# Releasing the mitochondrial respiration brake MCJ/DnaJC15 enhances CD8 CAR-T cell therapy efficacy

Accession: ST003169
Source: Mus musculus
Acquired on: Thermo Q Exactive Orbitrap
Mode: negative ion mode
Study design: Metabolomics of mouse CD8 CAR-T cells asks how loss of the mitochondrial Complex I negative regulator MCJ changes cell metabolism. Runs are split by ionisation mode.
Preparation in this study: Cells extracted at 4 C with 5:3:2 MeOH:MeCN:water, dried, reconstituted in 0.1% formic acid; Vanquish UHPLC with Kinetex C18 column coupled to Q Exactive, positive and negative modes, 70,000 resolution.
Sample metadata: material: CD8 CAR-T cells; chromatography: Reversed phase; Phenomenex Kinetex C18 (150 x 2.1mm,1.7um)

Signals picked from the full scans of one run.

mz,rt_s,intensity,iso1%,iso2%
585.528,187,7.3e6,38,6
367.262,187,5.4e6,-,-
417.341,187,1.1e6,-,-
136.892,188,1.5e6,-,-
117.929,189,6.4e6,-,-
145.963,189,1.7e6,-,-
71.014,189,1.4e6,-,-
281.249,190,1.7e6,18,-
145.963,190,1.5e6,-,-
71.014,191,1.4e6,-,-
116.929,192,5.3e7,-,-
117.929,193,6.2e6,-,-
118.927,193,1.6e6,-,-
71.014,193,1.4e6,-,-
117.929,194,6.0e6,-,-
145.963,194,1.7e6,-,-
71.014,195,1.4e6,-,-
136.892,195,1.6e6,-,-
117.929,196,6.1e6,-,-
118.927,196,1.5e6,5,-
216.854,196,1.2e6,-,-
136.892,199,2.3e6,-,-
118.927,199,1.7e6,-,-
71.014,199,1.3e6,-,-
135.895,199,8.2e5,6,32
161.914,199,7.1e5,-,-
116.929,199,5.7e7,-,-
509.362,200,7.7e6,30,37
134.895,200,7.3e6,-,-
117.929,200,6.7e6,8,-
158.939,200,5.2e6,-,-
114.934,200,3.1e6,-,-
159.939,200,6.4e5,11,-
145.963,200,1.7e6,-,-
71.014,200,1.1e6,-,-
116.928,201,5.9e7,-,-
443.242,201,1.2e6,-,-
71.014,201,1.1e6,-,-
117.929,201,7.1e6,-,-
158.939,202,5.1e6,-,-
118.927,202,1.8e6,-,-
145.963,202,1.7e6,-,-
116.929,203,5.2e7,-,-
145.963,204,1.6e6,-,-
116.929,204,5.3e7,-,-
136.892,204,1.2e6,-,-
118.927,204,1.7e6,-,-
117.929,208,6.1e6,-,-
118.927,208,1.6e6,-,-
486.276,208,1.5e6,-,-
145.963,208,1.6e6,-,-
485.273,209,5.0e6,-,-
117.929,210,6.1e6,-,-
118.927,210,1.6e6,-,-
116.928,210,5.2e7,-,-
117.929,212,6.0e6,-,-
118.927,212,1.5e6,-,-
117.929,214,6.2e6,-,-
117.929,216,6.5e6,-,-
158.939,216,4.8e6,-,-
118.927,216,1.6e6,-,-
145.963,217,1.6e6,-,-
116.928,218,5.3e7,0,3
117.929,219,5.7e6,-,-
145.963,220,1.6e6,-,-
116.929,221,5.2e7,-,-
117.929,222,6.1e6,-,-
118.927,222,1.7e6,-,-
136.892,222,1.7e6,-,-
71.014,222,1.2e6,5,-
116.929,223,5.4e7,-,-
341.174,224,2.3e6,14,41
71.014,224,1.3e6,5,-
365.218,224,2.2e6,-,-
613.560,224,1.6e6,37,8
275.054,224,1.0e6,7,39
512.362,224,9.5e5,-,-
305.197,224,1.7e6,15,8
375.294,224,1.3e7,19,3
283.264,225,1.7e7,18,2
239.078,225,9.5e5,-,-
128.035,225,1.8e6,-,-
88.004,225,1.6e6,-,-
786.529,225,1.4e6,52,12
103.040,225,6.5e5,-,-
165.019,225,6.1e6,8,-
834.529,225,1.9e6,51,13
221.121,225,1.4e6,12,-
121.030,225,7.9e5,-,-
519.391,225,4.0e6,36,5
351.203,225,2.7e6,13,6
890.540,226,8.0e5,50,16
904.556,226,1.3e6,51,18
886.545,226,1.2e6,49,-
872.529,226,8.2e5,54,28
652.383,226,1.2e6,35,6
638.368,226,1.2e6,33,7
582.378,226,1.1e6,33,-
89.024,226,1.0e6,-,-
281.249,226,7.2e5,20,-
